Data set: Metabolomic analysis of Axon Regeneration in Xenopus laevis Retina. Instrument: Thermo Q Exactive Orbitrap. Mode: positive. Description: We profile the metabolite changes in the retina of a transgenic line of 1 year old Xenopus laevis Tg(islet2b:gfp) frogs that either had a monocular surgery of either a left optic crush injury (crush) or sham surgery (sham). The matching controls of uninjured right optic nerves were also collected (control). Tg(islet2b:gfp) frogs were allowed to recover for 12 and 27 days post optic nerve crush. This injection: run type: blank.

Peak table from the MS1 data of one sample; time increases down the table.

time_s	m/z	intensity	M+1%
777	595.3806	2.5e4	42
777	389.2501	2.5e4	-
777	301.1616	2.5e4	-
777	195.1225	2.4e4	-
777	385.2917	2.4e4	-
777	280.2994	2.4e4	-
777	270.2422	2.4e4	-
777	338.1411	2.4e4	-
777	118.1227	2.4e4	-
777	339.1197	2.3e4	-
777	193.1333	2.3e4	-
777	312.2891	2.3e4	-
777	389.1769	2.3e4	28
777	405.2083	2.3e4	-
777	597.3389	2.2e4	-
777	348.3254	2.2e4	-
777	403.0814	2.2e4	-
777	294.9384	2.2e4	-
777	421.0473	2.2e4	-
777	441.1758	2.2e4	37
777	148.9932	2.1e4	-
777	328.2323	2.1e4	-
777	355.1144	2.1e4	-
777	228.2683	2.1e4	-
777	132.0031	2.1e4	-
777	664.4618	2.1e4	40
777	226.0117	2.1e4	-
777	293.0447	2.1e4	-
777	639.4067	2.0e4	-
777	597.1307	2.0e4	31
777	425.2864	2.0e4	-
777	625.3912	1.9e4	37
777	116.1071	1.9e4	-
777	132.1018	1.9e4	-
778	102.1280	2.3e5	-
778	83.0609	1.8e5	-
778	102.0917	1.5e5	-
778	75.1004	1.0e5	-
778	86.0969	9.2e4	-
778	79.9903	9.0e4	-
778	88.1125	8.5e4	-
778	105.1106	3.2e4	-
778	100.1124	2.9e4	-
778	123.0792	2.7e4	-
781	331.2085	3.0e5	16
781	113.1075	2.7e5	7
781	337.1458	2.4e5	21
781	264.0918	1.8e5	8
781	304.2994	1.7e5	-
781	256.2994	1.6e5	-
781	127.1230	1.5e5	7
781	371.0917	1.3e5	-
781	217.1044	1.3e5	9
781	305.1565	1.2e5	16
781	251.1849	1.2e5	-
781	125.1074	1.1e5	-
781	387.0865	1.1e5	24
781	261.1305	1.1e5	12
781	278.1170	1.1e5	-
781	301.0747	9.9e4	-
781	557.1786	9.8e4	-
781	349.1827	8.0e4	14
781	341.2657	7.3e4	-
781	271.1511	6.9e4	-
781	167.1541	6.6e4	13
781	391.1927	6.3e4	-
781	173.0783	5.4e4	-
781	280.0868	5.4e4	-
781	255.1562	5.4e4	-
781	360.3618	5.1e4	29
781	226.9511	4.9e4	-
781	259.1512	4.8e4	-
781	579.1604	4.4e4	38
781	371.2398	4.4e4	-
781	229.1407	4.1e4	-
781	355.2813	4.1e4	-
781	405.0526	3.9e4	-
781	139.1228	3.9e4	-
781	350.1663	3.8e4	-
781	315.1773	3.8e4	-
781	155.1541	3.7e4	-
781	213.1094	3.7e4	-
781	187.0939	3.6e4	-
781	296.2943	3.6e4	-
781	493.3128	3.5e4	28
781	174.1851	3.3e4	-
781	343.1046	3.2e4	-
781	277.0773	3.2e4	-
781	155.1177	3.1e4	-
781	283.3184	3.1e4	-
781	111.0919	3.0e4	-
781	281.0791	2.8e4	-
781	146.1174	2.8e4	-
781	141.1021	2.6e4	-
781	354.1886	2.5e4	-
781	365.1566	2.5e4	-
781	257.1355	2.5e4	-
781	322.1350	2.4e4	-
781	457.2764	2.4e4	-
781	318.2786	2.3e4	-
781	227.1250	2.2e4	-
781	201.1095	2.1e4	-
781	141.1385	2.1e4	-
781	463.3022	2.0e4	-
781	301.3290	2.0e4	-
781	329.1929	2.0e4	-
781	158.9639	1.9e4	-
782	327.2500	5.6e4	-
782	265.0843	5.1e4	-
782	299.3133	4.8e4	-
782	245.1356	3.5e4	-
782	507.3286	3.4e4	30
782	551.3547	2.9e4	-
782	278.0668	2.8e4	-
782	449.2867	2.7e4	29
782	437.2350	2.7e4	-
782	302.2838	2.3e4	-
782	270.2787	2.2e4	-
782	432.2797	2.1e4	-
782	553.3128	2.0e4	-
782	421.0475	1.9e4	-
782	318.2917	1.9e4	-
787	331.2084	3.2e5	16
787	83.0609	3.0e5	-
787	279.0836	2.8e5	-
787	102.0916	2.8e5	-
787	332.3305	2.3e5	25
787	298.3099	2.2e5	21
787	75.1004	2.0e5	-
787	304.2993	2.0e5	23
787	86.0969	1.9e5	-
787	256.2994	1.8e5	17
787	127.1230	1.8e5	-
787	282.3150	1.8e5	18
787	88.1125	1.6e5	-
787	125.1073	1.4e5	7
787	95.0608	1.4e5	-
787	371.0916	1.3e5	-
787	305.1565	1.3e5	-
787	300.3255	1.3e5	22
787	217.1043	1.3e5	9
787	79.9903	1.3e5	-
787	301.0746	1.2e5	19
787	261.1304	1.1e5	13
787	387.0864	1.0e5	22
787	495.0897	9.2e4	-
787	111.0919	9.1e4	-
787	349.1826	8.4e4	13
787	105.1106	8.3e4	-
787	182.1901	6.9e4	-
787	196.2057	6.9e4	-
787	81.0453	5.9e4	-
787	106.0459	5.5e4	-
787	341.2656	5.4e4	19
787	100.1124	5.3e4	-
787	300.2011	5.2e4	-
787	278.0666	5.1e4	36
787	511.0847	5.1e4	-
787	393.2087	5.0e4	18
787	97.0764	4.7e4	-
787	259.1511	4.3e4	-
787	114.1279	4.3e4	-
787	85.0765	4.3e4	-
787	139.1228	4.1e4	-
787	155.1540	4.1e4	-
787	507.3284	4.0e4	28
787	371.2397	4.0e4	-
787	346.3098	3.9e4	21
787	296.2942	3.8e4	-
787	123.0792	3.8e4	-
787	226.9511	3.8e4	-
787	245.1355	3.7e4	-
787	551.3544	3.6e4	-
787	355.2812	3.6e4	-
787	315.1773	3.6e4	-
787	493.3126	3.5e4	42
787	537.3389	3.5e4	26
787	74.0719	3.4e4	-
787	90.0918	3.3e4	-
787	155.1176	3.3e4	-
787	174.1850	3.2e4	-
787	99.0920	3.0e4	-
787	449.2865	2.9e4	-
787	546.3990	2.9e4	-
787	463.3021	2.8e4	-
787	339.1290	2.8e4	-
787	141.1020	2.7e4	-
787	365.1566	2.5e4	-
787	330.3149	2.5e4	-
787	437.2350	2.4e4	26
787	302.2837	2.4e4	-
787	595.3805	2.4e4	45
787	116.1071	2.3e4	-
787	141.1384	2.2e4	-
787	625.3911	2.2e4	-
787	318.2916	2.2e4	-
787	280.2994	2.1e4	-
787	339.1197	2.1e4	-
787	611.3546	2.1e4	-
787	368.4244	2.1e4	-
787	118.1227	2.1e4	-
787	409.1826	2.1e4	-
787	597.1307	2.1e4	26
787	151.0350	2.0e4	-
787	295.0782	2.0e4	-
787	403.0814	1.9e4	-
787	348.3254	1.9e4	-
788	337.1457	1.9e5	21
788	308.2425	1.5e5	15
788	336.2737	5.9e4	-
788	344.2273	4.7e4	-
788	405.0525	3.9e4	-
788	350.1661	3.9e4	-
788	391.1926	3.8e4	-
788	327.2499	3.7e4	-
788	255.1562	3.5e4	-
788	240.1801	3.0e4	-
788	281.0790	2.9e4	-
788	229.1407	2.8e4	-
788	213.1094	2.4e4	-
788	322.1348	2.3e4	-
788	432.2795	2.1e4	-
788	457.2763	2.0e4	-
791	279.0836	2.7e5	-
791	83.0609	2.7e5	-
791	102.0916	2.2e5	-
791	215.1251	1.8e5	-
791	86.0969	1.4e5	-
791	88.1125	1.4e5	-
791	79.9903	1.3e5	-
791	95.0608	9.5e4	-
791	111.0919	7.8e4	-
791	105.1106	7.8e4	-
791	106.0459	5.6e4	-
791	278.0667	5.2e4	44
791	81.0453	5.0e4	-
791	100.1124	4.2e4	-
791	123.0792	3.9e4	-
791	97.0764	3.8e4	-
791	85.0765	2.9e4	-
791	90.0918	2.7e4	-
791	385.2917	2.0e4	-
794	144.9820	2.1e5	-
796	279.0835	2.6e5	-
796	281.0996	2.8e4	-
796	297.2460	1.9e4	-
797	104.1073	2.4e5	11
798	102.1280	1.1e5	-
798	602.2362	4.4e4	-
798	630.2675	3.2e4	45
798	102.0917	7.3e4	-
798	83.0609	7.0e4	-
798	86.0969	6.4e4	-
798	79.9903	6.2e4	-
798	88.1125	4.8e4	-
798	95.0608	2.2e4	-
798	106.0459	1.9e4	-
803	113.1075	2.2e5	10
803	95.0608	3.4e4	-
804	298.3099	2.5e5	19
804	332.3305	2.3e5	23
804	337.1457	2.2e5	19
804	102.1280	1.9e5	8
804	304.2993	1.9e5	21
804	127.1230	1.8e5	6
804	256.2994	1.8e5	18
804	282.3150	1.7e5	16
804	217.1043	1.6e5	11
804	308.2425	1.4e5	15
804	305.1565	1.4e5	11
804	125.1073	1.4e5	-
804	102.0917	1.3e5	-
804	387.0864	1.3e5	24
804	300.3255	1.3e5	20
804	301.0746	1.2e5	19
804	261.1304	1.2e5	10
804	278.1169	1.2e5	11
804	251.1848	1.1e5	-
804	83.0609	1.1e5	-
804	86.0969	9.5e4	-
804	349.1826	8.8e4	15
804	88.1125	8.7e4	-
804	79.9903	8.4e4	-
804	167.1540	7.9e4	-
804	336.2737	7.8e4	-
804	341.2656	7.0e4	-
804	280.0867	7.0e4	-
804	393.2087	5.9e4	17
804	278.0666	5.8e4	30
804	139.1228	5.6e4	-
804	405.0525	5.3e4	-
804	327.2499	5.2e4	-
804	255.1562	4.9e4	-
804	391.1926	4.9e4	25
804	105.1106	4.9e4	-
804	259.1511	4.8e4	-
804	226.9511	4.7e4	-
804	315.1772	4.7e4	-
804	350.1661	4.7e4	-
804	155.1540	4.5e4	-
804	296.2942	4.4e4	-
804	111.0919	4.3e4	-
804	355.2812	4.1e4	-
804	245.1355	3.9e4	-
804	146.1174	3.3e4	-
804	339.1290	3.3e4	-
804	155.1176	3.0e4	-
804	322.1348	2.9e4	-
804	141.1020	2.8e4	-
804	81.0453	2.8e4	-
804	174.1850	2.7e4	-
804	123.0791	2.6e4	-
804	437.2349	2.4e4	-
804	553.3126	2.4e4	-
804	106.0459	2.3e4	-
804	295.0782	2.3e4	-
804	270.2787	2.3e4	-
804	100.1124	2.2e4	-
804	488.3570	2.2e4	-
804	329.1718	2.2e4	-
804	330.3149	2.2e4	-
804	151.0350	2.2e4	-
804	421.0473	2.1e4	35
804	257.1354	2.1e4	-
804	141.1384	2.1e4	-
804	441.1760	2.1e4	-
804	318.2916	2.1e4	-
804	389.1769	2.0e4	-
804	347.1824	2.0e4	-
804	277.1047	2.0e4	-
804	254.2838	2.0e4	-
804	231.1199	1.9e4	-
804	368.4244	1.9e4	-
804	208.0390	1.9e4	-
809	113.1075	2.6e5	7
809	298.3100	2.4e5	20
809	332.3306	2.3e5	24
809	337.1458	2.2e5	23
809	304.2994	2.0e5	24
809	282.3151	1.9e5	20
809	217.1044	1.9e5	8
809	256.2995	1.8e5	16
809	305.1566	1.7e5	12
809	125.1074	1.7e5	7
809	261.1305	1.5e5	13
809	300.3256	1.4e5	-
809	349.1827	1.0e5	16
809	341.2657	7.4e4	18
809	259.1513	6.1e4	-
809	393.2088	5.9e4	18
809	226.9512	5.6e4	-
809	327.2501	5.4e4	20
809	371.2399	5.3e4	-
809	245.1356	4.8e4	-
809	405.0527	4.6e4	27
809	155.1541	4.6e4	-
809	493.3129	4.4e4	33
809	355.2813	4.3e4	-
809	111.0919	4.1e4	-
809	346.3099	4.1e4	-
809	229.1408	3.9e4	-
809	146.1174	3.7e4	-
809	507.3286	3.6e4	35
809	537.3391	3.6e4	-
809	141.1021	3.4e4	-
809	388.0900	3.2e4	-
809	174.1851	3.1e4	-
809	329.1929	3.0e4	-
809	581.3652	3.0e4	-
809	192.0615	2.9e4	-
809	457.2764	2.9e4	-
809	295.0784	2.8e4	-
809	409.1828	2.8e4	-
809	208.0391	2.7e4	-
809	463.3023	2.7e4	-
809	625.3913	2.5e4	-
809	330.3150	2.4e4	-
809	302.2838	2.4e4	-
809	226.0118	2.4e4	-
809	329.1720	2.3e4	-
809	118.1228	2.3e4	-
809	280.2995	2.3e4	-
809	132.1019	2.3e4	-
809	231.1200	2.2e4	-
809	301.1616	2.2e4	-
809	254.2839	2.2e4	-
809	339.1197	2.1e4	-
809	385.2918	2.0e4	-
809	373.2191	2.0e4	-
809	368.4245	1.9e4	-
809	148.9933	1.9e4	-
809	597.1309	1.9e4	-
810	127.1230	2.1e5	7
810	301.0748	1.6e5	17
810	167.1541	9.9e4	9
810	139.1228	6.6e4	-
810	255.1563	6.1e4	-
810	278.0668	6.0e4	33
810	296.2943	4.7e4	-
810	365.1567	4.3e4	-
